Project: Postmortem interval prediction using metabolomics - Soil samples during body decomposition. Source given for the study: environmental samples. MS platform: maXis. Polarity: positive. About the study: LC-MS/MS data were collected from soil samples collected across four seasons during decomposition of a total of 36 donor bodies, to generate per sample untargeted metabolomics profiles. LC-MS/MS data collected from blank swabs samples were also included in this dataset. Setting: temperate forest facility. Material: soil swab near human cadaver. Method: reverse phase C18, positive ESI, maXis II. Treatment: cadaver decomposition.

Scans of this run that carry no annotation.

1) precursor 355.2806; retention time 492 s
x 83.904 | abundance 15
x 111.101 | abundance 19
x 175.111 | abundance 23
x 181.091 | abundance 19
x 243.160 | abundance 21
x 256.248 | abundance 12
x 295.194 | abundance 15
x 309.314 | abundance 25
x 320.243 | abundance 19
x 331.300 | abundance 25
x 337.326 | abundance 27
x 339.289 | abundance 17
x 353.301 | abundance 14
x 355.277 | abundance 100

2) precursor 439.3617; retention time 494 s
x 125.070 | abundance 4
x 149.102 | abundance 3
x 161.142 | abundance 4
x 164.145 | abundance 4
x 173.129 | abundance 4
x 175.151 | abundance 5
x 191.186 | abundance 3
x 205.153 | abundance 3
x 233.150 | abundance 8
x 303.220 | abundance 4
x 325.193 | abundance 3
x 437.336 | abundance 11
x 437.378 | abundance 9
x 439.356 | abundance 100

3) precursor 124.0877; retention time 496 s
x 83.064 | abundance 15
x 124.089 | abundance 100

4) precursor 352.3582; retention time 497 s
x 88.112 | abundance 11
x 98.978 | abundance 3
x 111.097 | abundance 4
x 111.115 | abundance 9
x 117.068 | abundance 4
x 155.176 | abundance 4
x 170.141 | abundance 4
x 184.167 | abundance 4
x 190.171 | abundance 4
x 209.195 | abundance 4
x 254.246 | abundance 4
x 282.283 | abundance 5
x 335.324 | abundance 4
x 352.357 | abundance 100

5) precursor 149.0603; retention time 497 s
x 111.607 | abundance 4
x 149.061 | abundance 100

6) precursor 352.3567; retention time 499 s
x 95.066 | abundance 8
x 154.158 | abundance 8
x 170.134 | abundance 12
x 171.115 | abundance 9
x 208.092 | abundance 9
x 211.145 | abundance 12
x 226.208 | abundance 9
x 240.260 | abundance 9
x 244.207 | abundance 9
x 311.257 | abundance 7
x 331.194 | abundance 13
x 333.210 | abundance 9
x 334.262 | abundance 12
x 352.360 | abundance 100

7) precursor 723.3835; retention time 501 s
x 267.134 | abundance 4
x 377.361 | abundance 4
x 387.228 | abundance 4
x 415.341 | abundance 6
x 465.220 | abundance 4
x 521.266 | abundance 5
x 555.160 | abundance 6
x 593.264 | abundance 5
x 611.245 | abundance 4
x 667.329 | abundance 15
x 668.334 | abundance 6
x 677.419 | abundance 4
x 719.440 | abundance 4
x 723.390 | abundance 100

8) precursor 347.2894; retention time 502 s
x 127.118 | abundance 11
x 164.083 | abundance 10
x 249.225 | abundance 9
x 329.129 | abundance 6
x 345.151 | abundance 9
x 347.287 | abundance 100

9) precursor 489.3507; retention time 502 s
x 98.075 | abundance 7
x 197.157 | abundance 8
x 209.117 | abundance 7
x 227.141 | abundance 8
x 233.110 | abundance 34
x 234.088 | abundance 7
x 234.123 | abundance 10
x 429.258 | abundance 7
x 446.272 | abundance 9
x 447.284 | abundance 9
x 473.322 | abundance 7
x 487.364 | abundance 9
x 487.417 | abundance 11
x 489.355 | abundance 100

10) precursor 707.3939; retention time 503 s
x 115.075 | abundance 4
x 117.093 | abundance 3
x 223.017 | abundance 3
x 297.016 | abundance 3
x 337.097 | abundance 3
x 365.135 | abundance 5
x 449.215 | abundance 3
x 475.167 | abundance 3
x 577.248 | abundance 6
x 633.321 | abundance 4
x 651.326 | abundance 6
x 652.329 | abundance 3
x 704.528 | abundance 3
x 707.395 | abundance 100

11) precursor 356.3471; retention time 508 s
x 97.088 | abundance 20
x 127.150 | abundance 12
x 157.124 | abundance 18
x 165.129 | abundance 14
x 268.872 | abundance 6
x 281.243 | abundance 17
x 289.138 | abundance 16
x 308.294 | abundance 12
x 313.296 | abundance 15
x 337.308 | abundance 10
x 338.344 | abundance 22
x 340.222 | abundance 19
x 354.238 | abundance 17
x 356.344 | abundance 100

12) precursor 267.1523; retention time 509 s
x 123.109 | abundance 32
x 168.071 | abundance 43
x 183.099 | abundance 61
x 249.148 | abundance 100

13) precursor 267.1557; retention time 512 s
x 155.068 | abundance 20
x 249.125 | abundance 26
x 251.203 | abundance 23
x 267.158 | abundance 100

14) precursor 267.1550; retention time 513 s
x 109.938 | abundance 10
x 155.106 | abundance 22
x 206.133 | abundance 23
x 249.105 | abundance 28
x 251.140 | abundance 16
x 267.158 | abundance 100

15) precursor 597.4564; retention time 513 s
x 191.178 | abundance 8
x 243.213 | abundance 10
x 253.197 | abundance 10
x 277.080 | abundance 11
x 280.237 | abundance 13
x 297.247 | abundance 9
x 405.350 | abundance 11
x 407.353 | abundance 13
x 411.329 | abundance 9
x 423.357 | abundance 100
x 424.364 | abundance 59
x 425.361 | abundance 8
x 578.446 | abundance 10
x 594.468 | abundance 12

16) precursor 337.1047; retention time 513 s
x 179.185 | abundance 2
x 239.181 | abundance 2
x 268.275 | abundance 1
x 303.303 | abundance 1
x 321.328 | abundance 1
x 335.168 | abundance 2
x 335.280 | abundance 1
x 335.326 | abundance 1
x 337.105 | abundance 100

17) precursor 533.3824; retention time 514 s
x 99.046 | abundance 6
x 143.053 | abundance 6
x 217.186 | abundance 5
x 221.159 | abundance 6
x 223.166 | abundance 7
x 273.143 | abundance 8
x 336.857 | abundance 5
x 413.366 | abundance 6
x 473.311 | abundance 7
x 515.434 | abundance 5
x 531.181 | abundance 7
x 531.225 | abundance 5
x 531.378 | abundance 7
x 533.384 | abundance 100

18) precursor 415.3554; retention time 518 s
x 95.086 | abundance 31
x 111.120 | abundance 17
x 149.132 | abundance 21
x 159.118 | abundance 19
x 161.136 | abundance 18
x 163.140 | abundance 16
x 175.137 | abundance 17
x 244.116 | abundance 18
x 255.205 | abundance 21
x 271.208 | abundance 30
x 395.363 | abundance 46
x 413.322 | abundance 18
x 413.376 | abundance 37
x 415.357 | abundance 100

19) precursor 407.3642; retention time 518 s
x 108.048 | abundance 50
x 109.099 | abundance 80
x 147.081 | abundance 60
x 149.133 | abundance 56
x 161.137 | abundance 54
x 203.169 | abundance 46
x 208.128 | abundance 60
x 243.207 | abundance 73
x 255.200 | abundance 100
x 257.231 | abundance 54
x 282.236 | abundance 56
x 338.299 | abundance 60
x 391.400 | abundance 49
x 405.334 | abundance 64

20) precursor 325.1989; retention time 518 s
x 98.092 | abundance 9
x 111.111 | abundance 9
x 125.135 | abundance 7
x 173.139 | abundance 7
x 191.128 | abundance 9
x 200.210 | abundance 4
x 215.192 | abundance 11
x 222.222 | abundance 8
x 307.342 | abundance 8
x 315.342 | abundance 4
x 325.198 | abundance 100

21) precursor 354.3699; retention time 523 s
x 97.106 | abundance 6
x 172.080 | abundance 5
x 173.120 | abundance 4
x 178.182 | abundance 6
x 181.099 | abundance 4
x 213.135 | abundance 3
x 228.108 | abundance 4
x 266.250 | abundance 9
x 269.234 | abundance 5
x 284.294 | abundance 21
x 303.098 | abundance 9
x 312.316 | abundance 3
x 350.840 | abundance 4
x 354.372 | abundance 100

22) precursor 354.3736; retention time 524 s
x 88.069 | abundance 21
x 98.985 | abundance 18
x 195.213 | abundance 23
x 223.141 | abundance 30
x 244.214 | abundance 22
x 245.228 | abundance 26
x 251.149 | abundance 27
x 252.200 | abundance 33
x 255.216 | abundance 19
x 261.181 | abundance 26
x 312.332 | abundance 14
x 352.303 | abundance 24
x 352.362 | abundance 17
x 354.373 | abundance 100

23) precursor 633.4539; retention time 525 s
x 117.094 | abundance 12
x 165.118 | abundance 16
x 176.103 | abundance 13
x 191.113 | abundance 16
x 211.090 | abundance 15
x 215.103 | abundance 14
x 228.190 | abundance 11
x 234.173 | abundance 12
x 237.170 | abundance 12
x 349.262 | abundance 17
x 614.451 | abundance 11
x 630.844 | abundance 11
x 631.513 | abundance 14
x 633.451 | abundance 100

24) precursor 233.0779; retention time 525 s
x 175.035 | abundance 8
x 233.080 | abundance 100

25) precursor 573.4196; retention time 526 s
x 97.083 | abundance 14
x 134.102 | abundance 14
x 161.138 | abundance 12
x 233.180 | abundance 13
x 245.149 | abundance 11
x 279.195 | abundance 14
x 279.239 | abundance 15
x 317.166 | abundance 55
x 318.184 | abundance 24
x 319.190 | abundance 20
x 320.188 | abundance 12
x 365.140 | abundance 16
x 377.138 | abundance 13
x 573.413 | abundance 100

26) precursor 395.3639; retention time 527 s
x 95.081 | abundance 20
x 137.127 | abundance 26
x 139.086 | abundance 19
x 139.105 | abundance 86
x 145.103 | abundance 25
x 147.101 | abundance 23
x 159.110 | abundance 26
x 185.135 | abundance 22
x 239.164 | abundance 21
x 241.194 | abundance 34
x 255.198 | abundance 44
x 393.225 | abundance 26
x 393.283 | abundance 21
x 393.336 | abundance 100

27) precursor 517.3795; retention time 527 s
x 101.067 | abundance 15
x 124.083 | abundance 15
x 164.111 | abundance 12
x 176.124 | abundance 14
x 183.223 | abundance 13
x 189.088 | abundance 14
x 233.116 | abundance 100
x 234.120 | abundance 34
x 235.114 | abundance 13
x 297.240 | abundance 15
x 471.398 | abundance 12
x 515.336 | abundance 12
x 515.427 | abundance 16
x 515.521 | abundance 12

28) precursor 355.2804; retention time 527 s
x 109.100 | abundance 21
x 153.135 | abundance 18
x 178.094 | abundance 18
x 213.168 | abundance 10
x 231.189 | abundance 12
x 245.209 | abundance 17
x 353.299 | abundance 20
x 353.334 | abundance 7
x 355.280 | abundance 100

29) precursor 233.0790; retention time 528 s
x 127.498 | abundance 2
x 233.076 | abundance 100

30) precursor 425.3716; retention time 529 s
x 121.063 | abundance 24
x 137.139 | abundance 28
x 162.987 | abundance 21
x 171.076 | abundance 28
x 177.145 | abundance 26
x 180.989 | abundance 100
x 193.159 | abundance 35
x 238.046 | abundance 23
x 238.064 | abundance 21
x 253.202 | abundance 21
x 405.344 | abundance 26
x 407.366 | abundance 70
x 423.252 | abundance 66
x 423.366 | abundance 24

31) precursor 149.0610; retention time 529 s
x 105.031 | abundance 12
x 149.062 | abundance 100

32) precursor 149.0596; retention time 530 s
x 106.028 | abundance 37
x 106.043 | abundance 22
x 149.063 | abundance 100

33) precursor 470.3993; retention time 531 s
x 143.073 | abundance 6
x 175.102 | abundance 11
x 175.148 | abundance 7
x 208.216 | abundance 7
x 227.180 | abundance 7
x 271.210 | abundance 11
x 299.239 | abundance 6
x 358.297 | abundance 7
x 411.353 | abundance 19
x 412.358 | abundance 12
x 418.473 | abundance 7
x 429.369 | abundance 100
x 430.375 | abundance 38
x 447.377 | abundance 7

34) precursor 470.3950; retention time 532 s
x 97.060 | abundance 7
x 171.107 | abundance 8
x 194.097 | abundance 7
x 243.174 | abundance 10
x 410.347 | abundance 7
x 411.372 | abundance 7
x 412.336 | abundance 8
x 429.285 | abundance 9
x 429.307 | abundance 7
x 429.371 | abundance 100
x 430.378 | abundance 39
x 431.349 | abundance 8
x 447.383 | abundance 13
x 451.359 | abundance 7

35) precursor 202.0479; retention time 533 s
x 174.056 | abundance 7
x 202.050 | abundance 100

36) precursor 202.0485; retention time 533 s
x 159.942 | abundance 18
x 177.953 | abundance 24
x 202.048 | abundance 100

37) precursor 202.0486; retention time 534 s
x 104.068 | abundance 9
x 202.048 | abundance 100

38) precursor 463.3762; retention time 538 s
x 98.984 | abundance 41
x 99.081 | abundance 47
x 107.092 | abundance 36
x 169.189 | abundance 46
x 179.075 | abundance 44
x 209.118 | abundance 47
x 363.333 | abundance 49
x 391.292 | abundance 39
x 391.331 | abundance 38
x 404.357 | abundance 37
x 417.370 | abundance 73
x 427.069 | abundance 43
x 445.375 | abundance 100
x 461.371 | abundance 36

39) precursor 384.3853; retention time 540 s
x 100.072 | abundance 45
x 114.136 | abundance 58
x 128.101 | abundance 37
x 154.175 | abundance 51
x 159.106 | abundance 47
x 223.251 | abundance 46
x 231.161 | abundance 83
x 247.176 | abundance 57
x 261.264 | abundance 31
x 327.091 | abundance 51
x 343.066 | abundance 17
x 366.373 | abundance 60
x 382.235 | abundance 62
x 382.356 | abundance 100

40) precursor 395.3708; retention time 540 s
x 95.049 | abundance 45
x 95.086 | abundance 47
x 109.104 | abundance 44
x 125.134 | abundance 48
x 145.167 | abundance 44
x 183.136 | abundance 56
x 185.148 | abundance 55
x 194.147 | abundance 60
x 235.241 | abundance 68
x 283.233 | abundance 45
x 285.258 | abundance 50
x 377.324 | abundance 70
x 393.305 | abundance 100
x 393.351 | abundance 50

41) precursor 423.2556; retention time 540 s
x 95.092 | abundance 30
x 107.089 | abundance 26
x 111.117 | abundance 25
x 162.977 | abundance 30
x 180.993 | abundance 57
x 190.157 | abundance 25
x 205.200 | abundance 26
x 237.059 | abundance 35
x 337.314 | abundance 28
x 340.312 | abundance 30
x 367.191 | abundance 33
x 407.375 | abundance 44
x 421.356 | abundance 43
x 423.251 | abundance 100

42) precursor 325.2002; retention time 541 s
x 109.068 | abundance 5
x 166.074 | abundance 4
x 189.130 | abundance 4
x 291.239 | abundance 6
x 323.166 | abundance 2
x 323.188 | abundance 2
x 323.230 | abundance 4
x 325.199 | abundance 100

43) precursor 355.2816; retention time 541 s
x 111.072 | abundance 22
x 159.117 | abundance 8
x 171.143 | abundance 9
x 294.279 | abundance 10
x 330.337 | abundance 11
x 336.332 | abundance 21
x 353.346 | abundance 11
x 355.283 | abundance 100

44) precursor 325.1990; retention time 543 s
x 213.052 | abundance 62
x 226.808 | abundance 75
x 233.163 | abundance 51
x 265.267 | abundance 41
x 266.156 | abundance 68
x 267.125 | abundance 100

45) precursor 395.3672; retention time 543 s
x 93.073 | abundance 100
x 95.087 | abundance 94
x 131.050 | abundance 57
x 145.104 | abundance 65
x 159.121 | abundance 60
x 161.137 | abundance 84
x 173.136 | abundance 71
x 228.181 | abundance 66
x 247.242 | abundance 93
x 263.219 | abundance 70
x 337.111 | abundance 93
x 377.318 | abundance 93
x 393.309 | abundance 99
x 393.354 | abundance 62

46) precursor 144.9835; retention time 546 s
x 98.104 | abundance 39
x 102.093 | abundance 38
x 121.965 | abundance 32
x 144.980 | abundance 100

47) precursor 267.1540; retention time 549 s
x 107.084 | abundance 79
x 109.078 | abundance 86
x 173.067 | abundance 95
x 173.103 | abundance 100

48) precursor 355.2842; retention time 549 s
x 172.883 | abundance 6
x 282.168 | abundance 14
x 319.225 | abundance 12
x 340.161 | abundance 6
x 353.237 | abundance 15
x 355.285 | abundance 100

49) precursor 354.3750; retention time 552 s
x 116.978 | abundance 4
x 165.099 | abundance 5
x 256.267 | abundance 3
x 257.242 | abundance 3
x 298.261 | abundance 3
x 352.217 | abundance 2
x 354.374 | abundance 100

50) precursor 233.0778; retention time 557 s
x 97.068 | abundance 10
x 151.116 | abundance 8
x 192.090 | abundance 7
x 233.080 | abundance 100

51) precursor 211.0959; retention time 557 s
x 99.044 | abundance 36
x 105.029 | abundance 17
x 127.053 | abundance 30
x 147.874 | abundance 24
x 149.070 | abundance 100
x 175.095 | abundance 23
x 211.096 | abundance 21

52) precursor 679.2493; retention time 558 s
x 119.086 | abundance 9
x 185.118 | abundance 6
x 209.149 | abundance 6
x 231.173 | abundance 6
x 282.253 | abundance 6
x 285.265 | abundance 7
x 337.102 | abundance 49
x 338.103 | abundance 14
x 353.302 | abundance 6
x 365.134 | abundance 100
x 366.137 | abundance 36
x 391.285 | abundance 6
x 677.506 | abundance 12
x 677.551 | abundance 12

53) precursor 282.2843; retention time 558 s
x 97.107 | abundance 100
x 123.084 | abundance 65
x 247.233 | abundance 41
x 265.243 | abundance 91

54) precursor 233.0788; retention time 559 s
x 165.090 | abundance 10
x 233.083 | abundance 100

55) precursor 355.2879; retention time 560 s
x 225.130 | abundance 98
x 284.296 | abundance 68
x 321.047 | abundance 38
x 353.242 | abundance 60
x 353.287 | abundance 75
x 353.319 | abundance 100

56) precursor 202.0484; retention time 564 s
x 163.000 | abundance 7
x 202.048 | abundance 100

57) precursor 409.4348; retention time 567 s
x 97.086 | abundance 69
x 97.105 | abundance 69
x 98.988 | abundance 80
x 121.065 | abundance 100
x 125.138 | abundance 67
x 127.130 | abundance 54
x 147.075 | abundance 50
x 153.171 | abundance 59
x 179.179 | abundance 66
x 229.198 | abundance 58
x 309.220 | abundance 52
x 353.281 | abundance 52
x 407.276 | abundance 49
x 407.339 | abundance 46

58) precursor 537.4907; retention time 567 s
x 96.087 | abundance 18
x 97.098 | abundance 15
x 111.106 | abundance 15
x 111.121 | abundance 14
x 226.150 | abundance 15
x 245.225 | abundance 21
x 250.242 | abundance 14
x 261.117 | abundance 13
x 262.256 | abundance 29
x 263.233 | abundance 29
x 264.272 | abundance 14
x 281.194 | abundance 17
x 535.429 | abundance 16
x 537.485 | abundance 100

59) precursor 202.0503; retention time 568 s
x 188.070 | abundance 17
x 202.050 | abundance 100

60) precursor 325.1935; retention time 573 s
x 159.097 | abundance 10
x 213.042 | abundance 7
x 251.916 | abundance 9
x 270.134 | abundance 10
x 279.903 | abundance 7
x 309.212 | abundance 17
x 325.198 | abundance 100

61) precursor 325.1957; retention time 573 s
x 137.001 | abundance 6
x 196.127 | abundance 9
x 237.161 | abundance 9
x 270.143 | abundance 8
x 307.151 | abundance 10
x 307.188 | abundance 12
x 307.279 | abundance 7
x 309.229 | abundance 8
x 325.198 | abundance 100

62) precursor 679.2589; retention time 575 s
x 195.145 | abundance 5
x 233.084 | abundance 6
x 275.150 | abundance 6
x 337.107 | abundance 51
x 338.104 | abundance 11
x 365.139 | abundance 100
x 366.091 | abundance 6
x 366.137 | abundance 28
x 368.120 | abundance 6
x 378.317 | abundance 6
x 395.351 | abundance 5
x 397.268 | abundance 9
x 677.398 | abundance 7
x 677.521 | abundance 5

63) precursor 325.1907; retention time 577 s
x 96.042 | abundance 29
x 154.132 | abundance 28
x 256.264 | abundance 49
x 262.798 | abundance 50
x 269.126 | abundance 67
x 269.189 | abundance 26
x 279.916 | abundance 81
x 309.223 | abundance 87
x 323.165 | abundance 56
x 323.232 | abundance 100

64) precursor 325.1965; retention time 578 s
x 156.955 | abundance 12
x 213.060 | abundance 9
x 237.108 | abundance 7
x 238.877 | abundance 10
x 245.133 | abundance 8
x 247.163 | abundance 9
x 259.895 | abundance 9
x 284.894 | abundance 8
x 323.139 | abundance 9
x 323.228 | abundance 6
x 325.194 | abundance 100

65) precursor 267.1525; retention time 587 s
x 157.147 | abundance 3
x 161.136 | abundance 6
x 191.070 | abundance 12
x 249.148 | abundance 10
x 265.142 | abundance 10
x 267.154 | abundance 100

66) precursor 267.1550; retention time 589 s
x 215.138 | abundance 95
x 238.193 | abundance 83
x 249.125 | abundance 100
x 249.147 | abundance 95

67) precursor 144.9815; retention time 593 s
x 116.954 | abundance 12
x 121.965 | abundance 100
x 123.969 | abundance 4
x 131.959 | abundance 35
x 144.980 | abundance 65

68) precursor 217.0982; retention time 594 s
x 133.081 | abundance 33
x 198.052 | abundance 100

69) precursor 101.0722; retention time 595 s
x 100.100 | abundance 19
x 101.069 | abundance 100

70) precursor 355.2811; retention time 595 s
x 162.850 | abundance 11
x 219.071 | abundance 12
x 230.151 | abundance 11
x 233.078 | abundance 15
x 241.034 | abundance 12
x 305.202 | abundance 10
x 308.990 | abundance 15
x 353.219 | abundance 17
x 353.274 | abundance 4
x 355.282 | abundance 100

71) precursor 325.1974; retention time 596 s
x 158.953 | abundance 6
x 191.043 | abundance 6
x 259.052 | abundance 7
x 323.154 | abundance 9
x 323.196 | abundance 12
x 325.199 | abundance 100

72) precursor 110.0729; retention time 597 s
x 98.961 | abundance 11
x 99.941 | abundance 10
x 100.002 | abundance 18
x 100.022 | abundance 4
x 101.945 | abundance 11
x 106.019 | abundance 14
x 110.072 | abundance 100

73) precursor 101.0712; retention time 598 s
x 101.072 | abundance 100
x 101.500 | abundance 14

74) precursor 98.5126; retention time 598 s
x 74.941 | abundance 79
x 78.001 | abundance 100
x 87.003 | abundance 74

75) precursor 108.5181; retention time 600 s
x 86.008 | abundance 56
x 87.006 | abundance 100
x 96.013 | abundance 58
x 98.014 | abundance 41
x 99.932 | abundance 36
